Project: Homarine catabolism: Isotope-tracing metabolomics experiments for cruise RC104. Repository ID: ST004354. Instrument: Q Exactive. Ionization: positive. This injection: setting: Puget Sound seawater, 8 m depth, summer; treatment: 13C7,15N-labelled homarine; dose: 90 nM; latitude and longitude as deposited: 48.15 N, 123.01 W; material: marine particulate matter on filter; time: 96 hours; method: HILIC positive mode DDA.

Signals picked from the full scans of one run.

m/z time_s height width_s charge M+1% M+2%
151.0864 448 1.0e4 22 - - -
210.0984 450 2.0e4 17 - - -
207.0726 450 1.6e4 15 - - -
274.0566 450 1.6e4 33 - - -
207.0589 450 1.6e4 36 - - -
98.0717 450 1.5e4 82 - - -
184.1807 450 1.1e4 36 - - -
239.0211 450 1.0e4 8 - - -
134.0324 450 9.9e3 8 - - -
235.0902 451 2.4e4 18 - - -
301.1389 451 1.8e4 37 - - -
87.1003 451 1.3e4 21 - - -
168.0654 452 4.7e4 21 - - -
84.0578 452 2.5e4 7 - - -
236.1242 452 2.4e4 25 - - -
277.1507 452 2.0e4 18 - - -
137.9838 452 1.6e4 32 - - -
142.0542 452 1.4e4 19 - - -
103.0506 452 1.2e4 16 - - -
115.0592 452 1.2e4 23 - - -
141.1385 452 1.1e4 15 - - -
86.0606 454 6.4e4 227 - - -
142.0516 454 4.4e4 30 - - -
88.1126 454 3.1e4 24 - - -
113.0478 454 2.1e4 20 - - -
104.0372 454 1.5e4 12 - - -
234.0561 454 1.4e4 15 - - -
186.1124 454 1.4e4 25 - - -
101.0713 454 1.1e4 14 - - -
84.0119 454 1.0e4 16 - - -
258.1445 454 9.1e3 22 - - -
162.1124 455 8.1e4 15 - - -
143.0484 455 4.6e4 46 - - -
163.0327 455 2.6e4 43 - - -
191.1106 455 2.2e4 58 - - -
165.0639 455 2.1e4 20 - - -
176.0859 455 1.7e4 16 - - -
154.0862 455 1.5e4 6 - - -
197.0920 455 1.5e4 23 - - -
157.0283 455 1.0e4 9 - - -
73.0847 455 8.5e3 8 - - -
167.1541 456 4.1e4 87 - - -
62.9824 456 3.3e4 116 - - -
179.1623 456 1.4e4 38 - - -
232.1290 456 1.2e4 23 - - -
214.0643 456 1.2e4 29 - - -
202.9178 456 1.1e4 22 - - -
276.1010 458 1.9e4 16 - - -
260.1505 458 1.5e4 15 - - -
183.0763 458 1.4e4 15 - - -
115.5573 458 1.2e4 30 - - -
120.9723 459 3.8e4 53 - - -
318.1119 459 3.1e4 34 - - -
124.0039 459 1.9e4 32 - - -
89.0714 459 1.7e4 61 - - -
166.0497 459 1.3e4 40 - - -
187.1076 459 1.1e4 22 - - -
195.9742 459 9.7e3 39 - - -
114.5585 460 7.1e4 37 - - -
125.0446 460 1.9e4 14 - - -
97.0400 460 1.8e4 18 - - -
275.1752 460 9.8e3 68 - - -
100.0396 462 2.3e4 71 - - -
73.0767 462 1.4e4 10 - - -
216.0964 463 1.8e4 7 - - -
155.9818 463 1.2e4 17 - - -
193.1547 464 3.8e4 23 - - -
189.1233 464 3.1e4 13 - - -
186.9439 464 3.1e4 47 - - -
67.0423 464 2.2e4 53 - - -
182.0235 465 4.2e4 27 - - -
125.1074 465 3.1e4 82 - - -
197.0084 466 3.9e4 23 - - -
183.0284 466 3.5e4 20 - - -
233.1118 466 2.2e4 8 - - -
216.0942 466 1.4e4 14 - - -
190.0895 467 5.1e4 12 - - -
257.1493 467 2.9e4 29 - - -
282.1194 467 2.1e4 5 - - -
179.0047 469 6.4e4 18 - - -
118.1150 470 7.0e4 13 - - -
118.0284 470 5.3e4 7 - - -
177.1362 470 4.1e4 12 - - -
84.0580 470 2.7e4 21 - - -
60.0579 470 2.6e4 11 - - -
117.7622 471 6.8e4 20 - - -
118.1180 471 6.2e4 5 - - -
118.0476 471 4.1e4 11 - - -
118.0576 472 7.4e4 13 - - -
118.0493 472 5.7e4 11 - - -
118.0242 472 5.6e4 19 - - -
82.5376 472 5.1e4 26 - - -
275.0907 474 3.6e4 90 - - -
170.9698 475 6.4e4 20 - - -
199.0927 475 6.1e4 17 - - -
161.0920 475 3.6e4 55 - - -
118.7540 476 4.5e4 6 - - -
98.9845 476 2.8e4 20 - - -
118.1126 477 8.0e4 14 - - -
118.1053 477 7.2e4 25 - - -
102.0553 477 7.0e4 20 - - -
118.1482 477 6.4e4 12 - - -
118.4116 477 6.1e4 21 - - -
124.1003 477 6.0e4 9 - - -
118.1205 477 4.5e4 10 - - -
62.9824 477 4.3e4 13 - - -
105.0429 477 3.6e4 14 - - -
89.1078 478 3.8e4 126 - - -
178.1298 478 3.5e4 10 - - -
233.0259 478 3.2e4 10 - - -
155.0538 480 6.8e4 18 - - -
183.0763 481 7.5e4 17 - - -
60.0580 481 2.0e4 37 - - -
229.9943 482 5.4e4 23 - - -
95.0494 482 2.9e4 9 - - -
257.1527 483 4.5e4 60 - - -
130.0863 483 4.4e4 18 - - -
383.3991 483 4.0e4 57 - - -
191.1389 483 3.1e4 9 - - -
205.0932 483 1.8e4 8 - - -
165.0638 485 3.2e4 17 - - -
240.1422 485 2.0e4 13 - - -
166.1073 486 5.9e4 16 - - -
216.0960 486 2.0e4 8 - - -
231.1338 487 4.7e4 18 - - -
206.0965 487 4.5e4 15 - - -
104.0531 487 1.6e4 9 - - -
102.0342 488 8.1e4 32 - - -
314.1454 488 6.6e4 9 1 26 -
133.0317 488 5.6e4 16 - - -
118.1435 488 2.2e4 7 - - -
151.0616 488 2.1e4 11 - - -
95.0244 490 4.5e4 122 - - -
95.0496 490 2.2e4 5 - - -
187.1076 490 2.1e4 25 - - -
211.1076 490 1.5e4 56 - - -
275.0985 490 1.5e4 18 - - -
104.0372 490 1.4e4 91 - - -
123.0071 491 2.5e4 34 - - -
66.0345 491 1.8e4 21 - - -
111.0555 491 1.5e4 46 - - -
102.1281 492 5.0e4 170 - - -
291.0696 492 4.1e4 17 - - -
118.0195 492 2.7e4 8 - - -
164.0566 492 2.7e4 20 - - -
146.0753 492 2.6e4 26 - - -
219.1419 492 1.6e4 17 - - -
118.1219 492 1.2e4 5 - - -
233.0381 492 1.1e4 12 - - -
314.1455 493 7.8e4 11 - - -
244.1177 493 2.1e4 76 - - -
107.0607 493 1.1e4 28 - - -
220.1693 493 1.0e4 8 - - -
234.0721 495 1.0e4 9 - - -
118.4191 496 4.2e4 7 - - -
84.0449 496 1.0e4 35 - - -
160.1080 498 3.2e4 22 - - -
274.0566 498 1.8e4 29 - - -
112.0620 498 1.0e4 29 - - -
128.9535 499 2.9e4 36 - - -
191.1106 499 2.4e4 51 - - -
162.1276 499 1.8e4 21 - - -
110.0715 499 1.2e4 41 - - -
102.0222 499 1.2e4 7 - - -
154.0497 499 1.1e4 13 - - -
191.1025 499 1.1e4 73 - - -
154.0861 499 8.9e3 6 - - -
137.6361 500 5.0e4 17 - - -
168.0253 500 1.5e4 28 - - -
215.0883 500 1.4e4 15 - - -
276.1550 500 1.1e4 9 - - -
138.4750 502 5.0e4 6 - - -
201.0248 502 1.8e4 19 - - -
125.0710 502 1.7e4 70 - - -
199.1075 502 1.5e4 13 - - -
182.1175 502 1.2e4 19 - - -
202.1073 502 1.1e4 16 - - -
286.2122 502 1.1e4 41 - - -
78.9562 502 1.0e4 11 - - -
101.0713 502 1.0e4 28 - - -
137.9398 502 1.0e4 12 - - -
179.0538 502 9.1e3 12 - - -
169.0970 502 8.9e3 20 - - -
315.3002 502 8.8e3 11 - - -
133.0760 503 3.3e4 13 - - -
212.1432 503 2.7e4 86 - - -
144.0785 503 2.3e4 6 - - -
133.0635 503 1.6e4 28 - - -
209.0518 503 1.4e4 39 - - -
184.0292 503 1.1e4 24 - - -
137.1074 503 8.9e3 9 - - -
226.1799 503 8.8e3 5 - - -
120.9723 504 3.5e4 38 - - -
196.1080 504 2.4e4 20 - - -
69.0454 504 1.9e4 87 - - -
195.9743 504 1.5e4 36 - - -
175.1229 504 1.5e4 70 - - -
98.0717 504 1.3e4 99 - - -
97.0400 504 1.2e4 61 - - -
131.1179 504 1.1e4 29 - - -
205.0970 505 4.2e4 21 - - -
159.0916 505 3.2e4 22 - - -
93.0577 505 2.2e4 12 - - -
110.0603 505 2.2e4 11 - - -
137.6370 505 1.6e4 12 - - -
187.1440 505 1.6e4 27 - - -
213.0941 505 1.1e4 32 - - -
188.0705 507 3.3e4 26 - - -
138.0844 507 3.1e4 8 - - -
138.0266 507 1.9e4 12 - - -
92.0499 507 1.7e4 15 - - -
139.0726 507 1.2e4 40 - - -
248.1491 507 1.1e4 19 - - -
137.0267 507 1.0e4 11 - - -
174.1236 507 9.1e3 9 - - -
140.0043 508 1.5e4 36 - - -
179.9967 508 1.5e4 32 - - -
137.9694 508 1.5e4 13 - - -
112.9999 508 1.2e4 32 - - -
135.1017 508 1.1e4 15 - - -
314.9975 510 2.5e4 41 - - -
256.6152 510 2.1e4 16 - - -
137.9838 510 1.7e4 34 - - -
208.1000 510 1.7e4 28 - - -
102.5358 510 9.8e3 11 - - -
138.0803 510 9.7e3 6 - - -
259.0079 510 9.5e3 8 - - -
304.2479 510 8.8e3 19 - - -
176.1280 511 5.1e4 19 - - -
223.0963 511 1.4e4 90 - - -
144.1381 511 1.4e4 17 - - -
138.0271 511 1.2e4 12 - - -
220.1177 511 1.2e4 19 - - -
138.2057 511 1.1e4 15 - - -
199.0058 511 1.1e4 25 - - -
115.0589 512 1.8e4 42 - - -
303.9586 512 1.1e4 8 - - -
245.9683 512 1.1e4 21 - - -
284.9877 512 8.8e3 13 - - -
339.3447 514 3.9e4 127 - - -
199.1049 514 2.1e4 17 - - -
314.0007 514 1.7e4 40 - - -
223.9864 514 1.6e4 36 - - -
207.0589 514 1.3e4 29 - - -
158.0148 514 1.3e4 23 - - -
336.3255 514 1.2e4 31 - - -
200.1279 514 9.6e3 8 - - -
89.1078 515 2.8e4 20 - - -
113.0475 515 1.9e4 7 - - -
238.9879 515 1.4e4 34 - - -
183.1603 515 1.1e4 91 - - -
182.0314 516 8.0e4 35 - - -
183.0283 516 7.7e4 38 - - -
222.0970 516 6.6e4 22 - - -
159.0763 516 5.7e4 24 - - -
154.0442 516 4.7e4 134 - - -
111.0394 516 4.5e4 8 - - -
237.9870 516 3.9e4 25 - - -
138.0657 516 3.8e4 9 - - -
163.0327 516 3.7e4 40 - - -
221.0231 516 3.6e4 32 - - -
101.0826 516 3.3e4 18 - - -
269.0102 516 2.8e4 36 - - -
240.0219 516 2.5e4 9 - - -
189.1596 516 2.5e4 25 - - -
437.9963 516 2.4e4 8 - - -
185.0770 516 2.3e4 14 - - -
157.0284 516 2.3e4 13 - - -
147.0915 516 2.1e4 90 - - -
267.9761 516 2.1e4 22 - - -
239.9846 516 2.1e4 26 - - -
141.1384 516 1.9e4 6 - - -
256.1652 516 1.9e4 37 - - -
195.1223 516 1.9e4 9 - - -
333.1652 516 1.8e4 14 - - -
199.1803 516 1.7e4 31 - - -
83.0560 516 1.7e4 24 - - -
356.1910 516 1.7e4 18 - - -
219.9892 516 1.6e4 22 - - -
330.1909 516 1.6e4 11 - - -
148.0392 516 1.5e4 43 - - -
143.1125 516 1.5e4 10 - - -
359.1384 516 1.4e4 6 - - -
201.0388 516 1.3e4 31 - - -
89.0714 516 1.3e4 52 - - -
162.9843 516 1.2e4 34 - - -
176.1047 516 1.2e4 11 - - -
184.0566 516 1.1e4 19 - - -
179.1622 516 1.1e4 20 - - -
186.1124 516 1.0e4 17 - - -
193.1334 516 1.0e4 31 - - -
196.0810 516 1.0e4 5 - - -
290.2686 516 9.8e3 42 - - -
396.9696 516 9.3e3 33 - - -
371.3264 516 9.3e3 10 - - -
436.3417 516 9.1e3 29 - - -
312.9999 517 8.1e4 35 - - -
149.0232 517 7.8e4 127 - - -
197.0083 517 7.2e4 40 - - -
143.0925 517 6.4e4 14 - - -
186.0760 517 4.6e4 19 - - -
318.1118 517 4.5e4 108 - - -
239.0211 517 4.3e4 29 - - -
267.1548 517 3.5e4 20 - - -
142.6397 517 3.0e4 12 - - -
155.9817 517 2.9e4 29 - - -
143.5251 517 2.9e4 12 - - -
124.0039 517 2.3e4 33 - - -
158.1651 517 2.2e4 26 - - -
103.0507 517 2.1e4 9 - - -
266.0744 517 1.7e4 9 - - -
195.0878 517 1.5e4 38 - - -
145.9853 517 1.4e4 33 - - -
384.3579 517 1.2e4 36 - - -
299.1234 517 1.1e4 14 - - -
208.0930 517 8.8e3 29 - - -
158.0811 519 4.7e4 22 - - -
199.0413 519 4.7e4 22 - - -
165.0639 519 4.1e4 25 - - -
113.0478 519 2.5e4 8 - - -
185.0919 519 2.4e4 19 - - -
95.0495 519 2.1e4 6 - - -
216.0967 519 1.9e4 46 - - -
98.0734 519 1.5e4 21 - - -
198.1277 519 1.5e4 51 - - -
201.1344 519 1.5e4 10 - - -
226.1035 519 1.0e4 29 - - -
245.0897 519 9.5e3 12 - - -
191.1388 519 9.1e3 25 - - -
128.0707 520 6.0e4 30 - - -
225.0205 520 4.6e4 41 - - -
241.0186 520 1.9e4 25 - - -
74.0607 520 1.6e4 29 - - -
91.0421 520 1.6e4 98 - - -
242.2224 520 1.5e4 53 - - -
179.0538 520 1.3e4 21 - - -
200.0421 520 1.3e4 29 - - -
213.1232 520 1.2e4 42 - - -
100.0397 521 6.4e4 18 - - -
355.3678 521 8.8e3 35 - - -
138.0274 523 1.5e4 79 - - -
172.1330 523 1.5e4 21 - - -
142.9217 523 1.3e4 14 - - -
175.1157 523 1.3e4 25 - - -
126.0550 523 1.3e4 30 - - -
206.1386 523 1.2e4 23 - - -
213.0944 523 1.0e4 33 - - -
159.0651 524 2.1e4 18 - - -
143.1132 524 2.0e4 12 - - -
102.0553 524 1.9e4 18 - - -
164.1191 524 1.4e4 20 - - -
198.1178 524 1.4e4 14 - - -
224.9482 524 1.2e4 12 - - -
471.3538 524 1.1e4 18 - - -
198.1121 524 1.0e4 31 - - -
208.1695 524 8.5e3 7 - - -
101.1077 525 4.0e4 71 - - -
170.1174 525 3.9e4 19 - - -
124.8974 525 1.9e4 25 - - -
256.2632 525 1.7e4 37 - - -
286.8637 525 1.7e4 5 - - -
226.1588 525 1.6e4 112 - - -
324.0586 525 1.5e4 15 - - -
373.2328 525 1.4e4 43 - - -
215.0886 525 1.1e4 6 - - -
226.1800 525 1.1e4 59 - - -
216.0935 525 1.0e4 42 - - -
217.1068 525 8.8e3 5 - - -
285.1998 525 8.6e3 10 - - -
102.0917 527 5.0e4 21 - - -
180.1115 527 1.4e4 22 - - -
166.1257 527 1.2e4 17 - - -
63.0641 527 9.5e3 41 - - -
176.0916 528 4.9e4 20 - - -
260.1506 528 1.9e4 25 - - -
126.8953 528 1.4e4 22 - - -
140.0668 528 1.1e4 21 - - -
93.0218 528 1.1e4 64 - - -
174.0385 529 6.1e4 21 - - -
198.1851 529 3.4e4 133 - - -
443.7384 529 1.0e4 17 - - -
163.1094 530 3.1e4 18 - - -
110.0351 530 2.6e4 20 - - -
84.0579 530 2.3e4 15 - - -
256.0788 530 2.3e4 19 - - -
248.9903 530 1.4e4 28 - - -
236.0737 530 1.2e4 15 - - -
179.1622 530 1.2e4 41 - - -
141.1133 530 1.1e4 82 - - -
155.0603 530 9.6e3 20 - - -
228.0798 532 2.6e4 19 - - -
95.0495 532 2.3e4 23 - - -
228.9839 532 2.0e4 49 - - -
603.7452 532 1.3e4 11 - - -
332.9236 532 1.3e4 48 - - -
202.9313 532 1.2e4 49 - - -
438.7829 532 1.2e4 14 - - -
156.1018 532 9.1e3 14 - - -
135.0301 533 6.0e4 19 - - -
281.9083 533 3.7e4 24 - - -
